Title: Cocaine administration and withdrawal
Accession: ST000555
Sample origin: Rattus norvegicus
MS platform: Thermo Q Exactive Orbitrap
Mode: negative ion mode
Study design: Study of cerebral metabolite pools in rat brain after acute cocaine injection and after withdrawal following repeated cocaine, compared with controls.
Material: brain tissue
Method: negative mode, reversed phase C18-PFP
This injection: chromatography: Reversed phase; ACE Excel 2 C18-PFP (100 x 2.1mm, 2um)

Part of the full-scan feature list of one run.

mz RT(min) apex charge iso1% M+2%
486.1 3.12 9.4e4 - - -
509.0 3.12 7.1e4 1 36 -
507.0 3.12 4.9e4 - - -
511.0 3.12 4.6e4 1 23 5
486.8 3.12 3.1e5 1 20 -
528.3 3.14 7.2e4 1 22 6
858.6 3.16 6.4e4 1 29 -
858.7 3.16 5.7e4 1 33 -
337.1 3.27 1.0e5 1 23 4
850.5 3.36 4.5e4 1 43 18
190.0 3.38 4.0e4 1 10 3
935.3 3.42 9.3e4 1 46 -
995.9 3.45 6.8e4 1 94 14
953.1 3.46 6.1e4 1 17 -
850.7 3.47 3.0e5 1 29 -
895.1 3.47 1.0e5 1 41 -
329.3 3.49 5.6e4 1 21 5
679.5 3.53 4.0e4 - - -
849.5 3.54 6.7e4 - - -
451.4 3.60 1.1e5 1 27 6
798.9 3.60 9.3e4 1 7 3
513.1 3.60 8.6e4 1 35 8
639.0 3.60 5.2e4 - - -
857.8 3.61 4.4e4 1 25 -
857.6 3.62 4.0e4 1 27 -
881.8 3.73 1.6e5 1 19 -
830.9 3.80 7.7e4 1 18 -
869.5 3.81 4.3e4 1 47 24
457.2 3.83 4.0e4 1 38 17
795.6 3.90 6.9e4 1 18 -
597.0 3.91 4.9e4 - - -
796.0 3.91 4.4e4 1 18 -
885.1 3.92 5.0e4 - - -
647.7 3.93 5.8e4 - - -
864.0 3.93 5.4e4 1 13 -
930.5 4.03 4.1e4 1 23 -
158.2 4.06 2.6e6 1 8 1
157.2 4.07 4.9e5 - - -
827.6 4.08 6.4e4 - - -
156.2 4.08 6.3e4 - - -
